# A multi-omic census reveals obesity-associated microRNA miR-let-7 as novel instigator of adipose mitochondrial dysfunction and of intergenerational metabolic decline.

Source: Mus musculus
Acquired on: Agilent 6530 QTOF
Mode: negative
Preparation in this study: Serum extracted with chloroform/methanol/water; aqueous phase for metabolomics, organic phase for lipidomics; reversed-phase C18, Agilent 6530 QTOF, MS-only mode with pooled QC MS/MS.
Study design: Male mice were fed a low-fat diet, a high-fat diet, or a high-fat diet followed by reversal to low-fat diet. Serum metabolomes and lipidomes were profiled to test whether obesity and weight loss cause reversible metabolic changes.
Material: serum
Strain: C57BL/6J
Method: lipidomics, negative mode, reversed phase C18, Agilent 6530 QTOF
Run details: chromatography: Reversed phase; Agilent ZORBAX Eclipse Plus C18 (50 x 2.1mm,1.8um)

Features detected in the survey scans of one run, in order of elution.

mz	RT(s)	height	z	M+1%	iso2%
602.978	623	1.7e3	-	-	-
949.004	623	1.3e3	-	-	-
401.139	623	1.1e3	-	-	-
547.016	623	1.1e3	-	-	-
155.032	623	1.5e3	-	-	-
225.999	623	1.4e3	-	-	-
663.028	623	1.3e3	-	-	-
192.964	623	1.2e3	-	-	-
381.227	623	1.1e3	-	-	-
447.032	624	2.3e3	1	36	-
337.233	624	1.5e3	-	-	-
523.006	624	1.8e3	-	-	-
274.968	624	1.1e3	-	-	-
282.978	625	1.6e3	-	-	-
482.153	625	1.7e3	-	-	-
383.179	625	1.6e3	-	-	-
403.121	625	1.4e3	-	-	-
203.101	625	1.1e3	-	-	-
605.000	626	1.5e3	-	-	-
560.992	626	1.3e3	-	-	-
602.980	626	1.7e3	-	-	-
553.030	626	1.3e3	-	-	-
489.293	626	1.2e3	-	-	-
288.019	627	2.1e3	-	-	-
151.002	627	1.4e3	-	-	-
383.014	627	1.3e3	-	-	-
359.001	627	2.4e3	-	-	-
282.255	627	1.8e3	-	-	-
396.989	627	1.3e3	-	-	-
551.218	627	1.3e3	-	-	-
197.052	628	2.7e3	-	-	-
219.010	628	1.7e3	-	-	-
629.017	628	1.1e3	-	-	-
529.037	628	1.3e3	-	-	-
511.021	628	1.3e3	-	-	-
906.850	628	1.2e3	-	-	-
160.064	628	1.1e3	-	-	-
101.002	629	2.1e3	-	-	-
101.021	629	1.7e3	-	-	-
826.993	629	1.2e3	-	-	-
170.011	629	1.2e3	-	-	-
379.089	629	1.1e3	-	-	-
478.992	629	1.7e3	-	-	-
471.031	629	1.4e3	-	-	-
528.981	629	1.2e3	-	-	-
385.003	629	1.1e3	-	-	-
489.286	630	1.3e3	-	-	-
663.016	630	1.2e3	-	-	-
635.034	630	1.2e3	-	-	-
239.006	630	1.2e3	-	-	-
430.159	630	1.1e3	-	-	-
499.040	631	1.9e3	-	-	-
274.964	631	1.1e3	-	-	-
301.010	631	1.4e3	-	-	-
454.122	631	1.2e3	-	-	-
308.002	631	1.1e3	-	-	-
745.015	631	1.1e3	-	-	-
269.090	632	2.5e3	-	-	-
159.080	632	2.1e3	-	-	-
447.029	632	1.9e3	-	-	-
113.074	632	2.4e3	-	-	-
389.293	633	1.7e3	-	-	-
299.148	633	1.6e3	-	-	-
284.271	633	1.1e3	-	-	-
401.135	633	1.1e3	-	-	-
283.036	634	2.9e3	1	28	-
288.017	634	2.2e3	-	-	-
520.972	634	2.0e3	-	-	-
202.034	634	1.4e3	-	-	-
233.033	634	1.3e3	-	-	-
441.248	634	1.2e3	-	-	-
151.004	634	1.1e3	-	-	-
269.248	634	1.1e3	-	-	-
704.008	634	1.1e3	-	-	-
687.006	634	1.4e3	-	-	-
203.105	634	1.2e3	-	-	-
612.315	634	1.1e3	-	-	-
225.023	635	2.0e3	-	-	-
375.181	635	1.3e3	-	-	-
732.995	635	1.2e3	-	-	-
195.086	636	1.4e3	-	-	-
958.972	636	1.2e3	-	-	-
221.003	636	1.7e3	-	-	-
240.098	636	1.5e3	-	-	-
303.004	636	1.3e3	-	-	-
422.998	637	1.5e3	-	-	-
311.171	637	1.4e3	-	-	-
146.974	637	1.3e3	-	-	-
101.007	638	2.0e3	-	-	-
219.009	638	1.5e3	-	-	-
489.292	638	1.1e3	-	-	-
920.868	639	1.9e3	-	-	-
352.220	639	1.1e3	-	-	-
202.033	639	1.3e3	-	-	-
169.066	639	1.2e3	-	-	-
269.251	639	1.1e3	-	-	-
469.209	640	1.5e3	-	-	-
822.792	640	1.3e3	-	-	-
643.220	640	1.1e3	-	-	-
179.061	640	1.7e3	-	-	-
221.004	640	1.4e3	-	-	-
827.005	640	1.3e3	-	-	-
635.023	640	1.1e3	-	-	-
472.007	640	1.1e3	-	-	-
538.028	640	1.1e3	-	-	-
403.126	640	1.1e3	-	-	-
221.000	641	1.6e3	-	-	-
921.869	641	1.5e3	-	-	-
373.204	641	1.2e3	-	-	-
454.119	641	1.1e3	-	-	-
389.030	641	1.8e3	-	-	-
356.969	641	1.7e3	-	-	-
423.134	641	1.6e3	-	-	-
240.102	641	1.4e3	-	-	-
174.005	641	1.3e3	-	-	-
212.102	641	1.1e3	-	-	-
447.033	642	2.6e3	1	27	-
365.033	642	2.3e3	-	-	-
553.032	642	1.4e3	-	-	-
383.016	642	1.2e3	-	-	-
613.008	642	2.4e3	-	-	-
181.071	642	1.2e3	-	-	-
225.025	643	2.0e3	-	-	-
239.000	643	1.6e3	-	-	-
301.015	643	1.4e3	-	-	-
472.012	643	1.1e3	-	-	-
156.031	643	1.1e3	-	-	-
529.025	643	1.4e3	-	-	-
745.016	643	1.2e3	-	-	-
217.126	644	2.6e3	-	-	-
182.994	644	1.4e3	-	-	-
961.037	644	1.3e3	-	-	-
523.007	644	1.8e3	-	-	-
605.004	644	1.6e3	-	-	-
192.963	644	1.2e3	-	-	-
529.016	645	1.3e3	-	-	-
489.285	645	1.2e3	-	-	-
155.008	646	2.6e3	-	-	-
482.155	646	1.6e3	-	-	-
240.101	646	1.5e3	-	-	-
366.994	646	1.2e3	-	-	-
367.010	646	1.3e3	-	-	-
401.140	646	1.2e3	-	-	-
113.074	647	2.4e3	-	-	-
225.029	647	1.7e3	-	-	-
382.135	647	1.3e3	-	-	-
745.010	647	1.1e3	-	-	-
373.208	647	1.1e3	-	-	-
174.006	648	1.6e3	-	-	-
311.173	648	1.4e3	-	-	-
529.025	648	1.4e3	-	-	-
465.017	648	1.3e3	-	-	-
447.025	649	2.2e3	-	-	-
198.979	649	1.6e3	-	-	-
294.182	649	1.1e3	-	-	-
297.086	649	1.6e3	-	-	-
221.006	649	1.5e3	-	-	-
274.967	649	1.3e3	-	-	-
299.147	650	1.6e3	-	-	-
381.230	650	1.3e3	-	-	-
138.024	650	1.2e3	-	-	-
181.069	650	1.1e3	-	-	-
581.034	650	1.7e3	-	-	-
687.007	651	1.4e3	-	-	-
156.030	651	1.4e3	-	-	-
934.885	651	1.3e3	1	73	-
635.036	651	1.1e3	-	-	-
159.080	651	2.3e3	-	-	-
169.063	651	1.1e3	-	-	-
203.032	652	1.8e3	-	-	-
226.000	652	1.3e3	-	-	-
212.103	652	1.2e3	-	-	-
499.174	652	1.0e3	-	-	-
217.126	652	2.4e3	-	-	-
365.034	652	2.3e3	-	-	-
471.029	652	1.5e3	-	-	-
529.012	652	1.4e3	-	-	-
454.121	652	1.3e3	-	-	-
339.204	652	1.1e3	-	-	-
363.252	652	1.1e3	-	-	-
968.869	652	1.1e3	-	-	-
813.012	653	1.3e3	-	-	-
382.134	653	1.3e3	-	-	-
469.283	654	1.1e3	-	-	-
241.219	654	1.1e3	-	-	-
221.003	654	1.6e3	-	-	-
560.996	654	1.5e3	-	-	-
629.020	654	1.3e3	-	-	-
171.099	654	1.1e3	-	-	-
282.977	655	1.6e3	-	-	-
337.230	655	1.4e3	-	-	-
182.992	655	1.3e3	-	-	-
192.962	655	1.2e3	-	-	-
160.062	655	1.2e3	-	-	-
376.104	655	2.2e3	-	-	-
130.948	655	1.4e3	-	-	-
128.037	655	1.1e3	-	-	-
504.133	655	1.1e3	-	-	-
464.138	656	1.2e3	-	-	-
146.974	656	1.2e3	-	-	-
396.990	656	1.3e3	-	-	-
340.131	656	1.2e3	-	-	-
693.015	656	1.1e3	-	-	-
113.074	656	2.3e3	-	-	-
523.004	656	1.7e3	-	-	-
423.139	656	1.5e3	-	-	-
308.003	656	1.4e3	-	-	-
387.193	657	2.3e3	-	-	-
101.021	657	1.8e3	-	-	-
472.008	657	1.5e3	-	-	-
611.017	657	1.2e3	-	-	-
101.001	657	2.0e3	-	-	-
777.011	657	1.7e3	-	-	-
299.146	657	1.4e3	-	-	-
717.021	657	1.2e3	-	-	-
347.149	657	1.1e3	-	-	-
102.936	657	1.1e3	-	-	-
389.034	658	1.9e3	-	-	-
581.029	658	1.4e3	-	-	-
294.186	658	1.2e3	-	-	-
365.032	659	2.4e3	-	-	-
401.136	659	1.3e3	-	-	-
423.133	660	1.4e3	-	-	-
151.002	660	1.3e3	-	-	-
627.221	660	1.1e3	-	-	-
948.899	661	1.5e3	1	69	-
202.035	661	1.4e3	-	-	-
865.022	661	1.3e3	-	-	-
949.006	661	1.2e3	-	-	-
974.918	661	1.1e3	-	-	-
387.201	661	2.2e3	-	-	-
308.001	661	1.3e3	-	-	-
920.861	662	1.2e3	-	-	-
383.015	662	1.1e3	-	-	-
554.010	662	1.1e3	-	-	-
239.001	662	1.7e3	-	-	-
483.144	662	1.1e3	-	-	-
225.999	663	1.6e3	-	-	-
611.006	663	1.2e3	-	-	-
128.038	663	1.2e3	-	-	-
478.990	663	1.5e3	-	-	-
529.021	663	1.3e3	-	-	-
171.100	663	1.1e3	-	-	-
101.021	664	1.7e3	-	-	-
169.066	664	1.2e3	-	-	-
814.992	664	1.1e3	-	-	-
139.008	664	1.0e3	-	-	-
581.040	664	1.6e3	-	-	-
482.154	664	1.5e3	-	-	-
471.033	665	1.6e3	-	-	-
225.028	665	1.9e3	-	-	-
423.139	665	1.6e3	-	-	-
489.291	665	1.4e3	-	-	-
447.029	666	2.8e3	-	-	-
217.126	666	2.4e3	-	-	-
663.027	666	1.3e3	-	-	-
102.937	666	1.2e3	-	-	-
155.032	666	1.5e3	-	-	-
308.008	666	1.2e3	-	-	-
240.982	667	1.7e3	-	-	-
1053.896	667	1.4e3	-	-	-
271.090	667	1.1e3	-	-	-
364.981	667	1.9e3	-	-	-
511.019	667	1.5e3	-	-	-
529.014	667	1.3e3	-	-	-
182.995	667	1.1e3	-	-	-
469.205	668	1.8e3	-	-	-
373.203	668	1.2e3	-	-	-
156.030	668	1.1e3	-	-	-
308.001	668	1.3e3	-	-	-
441.257	668	1.3e3	-	-	-
239.005	668	1.3e3	-	-	-
337.233	669	2.6e3	-	-	-
397.229	669	1.6e3	-	-	-
340.127	669	1.6e3	-	-	-
212.104	669	1.1e3	-	-	-
419.239	669	1.1e3	-	-	-
403.123	669	1.9e3	-	-	-
241.220	669	1.8e3	-	-	-
523.001	669	1.5e3	-	-	-
381.377	669	1.2e3	-	-	-
138.023	669	1.1e3	-	-	-
352.216	670	1.9e3	-	-	-
367.360	670	1.5e3	-	-	-
239.002	670	1.4e3	-	-	-
717.032	670	1.3e3	-	-	-
848.983	670	1.3e3	-	-	-
551.221	670	1.2e3	-	-	-
363.254	670	1.9e3	-	-	-
98.943	670	1.7e3	-	-	-
284.270	670	1.5e3	-	-	-
423.144	670	1.5e3	-	-	-
181.073	670	1.3e3	-	-	-
203.103	670	1.1e3	-	-	-
474.405	671	1.4e3	-	-	-
365.267	671	1.2e3	-	-	-
359.188	671	1.1e3	-	-	-
325.188	671	2.7e3	-	-	-
695.010	671	2.2e3	-	-	-
529.021	671	1.4e3	-	-	-
553.032	671	1.3e3	-	-	-
978.975	671	1.1e3	-	-	-
256.239	672	2.9e3	-	-	-
269.249	672	1.8e3	-	-	-
303.003	672	1.3e3	-	-	-
335.223	672	1.1e3	-	-	-
171.104	672	1.1e3	-	-	-
376.105	672	2.7e3	-	-	-
441.003	672	1.6e3	-	-	-
745.004	672	1.3e3	-	-	-
377.098	672	1.2e3	-	-	-
306.218	672	1.2e3	-	-	-
253.034	673	2.2e3	-	-	-
449.004	673	2.0e3	-	-	-
471.029	673	1.7e3	-	-	-
375.182	673	1.6e3	-	-	-
367.008	673	1.1e3	-	-	-
339.205	673	1.5e3	-	-	-
282.255	674	2.6e3	-	-	-
447.022	674	2.3e3	-	-	-
203.033	674	2.0e3	-	-	-
227.204	674	1.8e3	-	-	-
219.007	674	1.4e3	-	-	-
378.102	674	1.2e3	-	-	-
198.040	674	1.1e3	-	-	-
481.170	674	1.1e3	-	-	-
138.026	674	1.2e3	-	-	-
415.312	674	1.1e3	-	-	-
401.235	674	1.0e3	-	-	-
353.207	675	2.5e3	-	-	-
297.087	675	1.6e3	-	-	-
487.307	675	1.5e3	-	-	-
382.136	675	1.5e3	-	-	-
340.128	675	1.4e3	-	-	-
182.991	675	1.2e3	-	-	-
381.375	675	1.1e3	-	-	-
297.251	675	1.1e3	-	-	-
299.148	675	1.6e3	-	-	-
171.100	675	1.3e3	-	-	-
383.016	675	1.2e3	-	-	-
732.995	675	1.1e3	-	-	-
169.065	675	1.1e3	-	-	-
288.019	676	2.8e3	-	-	-
669.007	676	2.7e3	-	-	-
421.160	676	2.6e3	-	-	-
198.979	676	2.0e3	-	-	-
134.050	676	1.9e3	-	-	-
160.062	676	1.6e3	-	-	-
269.245	676	1.6e3	-	-	-
297.153	676	1.5e3	-	-	-
239.001	676	1.5e3	-	-	-
301.011	676	1.5e3	-	-	-
635.027	676	1.3e3	-	-	-
209.008	677	2.3e3	-	-	-
294.182	677	1.4e3	-	-	-
292.203	677	1.3e3	-	-	-
306.221	677	1.1e3	-	-	-
179.061	677	2.1e3	-	-	-
581.395	677	1.4e3	-	-	-
319.234	678	2.8e3	-	-	-
487.306	678	1.4e3	-	-	-
381.230	678	1.3e3	-	-	-
373.204	678	1.3e3	-	-	-
1037.013	678	1.7e3	-	-	-
401.136	678	1.4e3	-	-	-
285.034	678	1.2e3	-	-	-
278.189	678	1.1e3	-	-	-
423.139	679	1.6e3	-	-	-
992.935	679	1.1e3	-	-	-
311.172	679	2.8e3	-	-	-
307.031	679	2.1e3	-	-	-
449.008	679	2.1e3	-	-	-
465.018	680	1.4e3	-	-	-
976.961	680	1.2e3	-	-	-
197.963	680	1.1e3	-	-	-
605.004	680	1.5e3	-	-	-
308.003	680	1.5e3	-	-	-
793.010	680	1.2e3	-	-	-
693.011	680	1.1e3	-	-	-
225.027	681	1.8e3	-	-	-
202.037	681	1.2e3	-	-	-
704.010	681	1.1e3	-	-	-
611.007	681	1.4e3	-	-	-
101.021	682	1.7e3	-	-	-
179.061	682	1.7e3	-	-	-
464.141	682	1.1e3	-	-	-
745.019	682	1.4e3	-	-	-
403.118	682	1.3e3	-	-	-
261.140	682	1.3e3	-	-	-
171.098	682	1.1e3	-	-	-
219.010	683	1.6e3	-	-	-
663.033	683	1.6e3	-	-	-
547.019	683	1.3e3	-	-	-
212.101	683	1.2e3	-	-	-
768.999	683	1.1e3	-	-	-
139.010	683	1.3e3	-	-	-
472.007	683	1.3e3	-	-	-
687.011	683	1.3e3	-	-	-
693.022	683	1.2e3	-	-	-
160.060	683	1.2e3	-	-	-
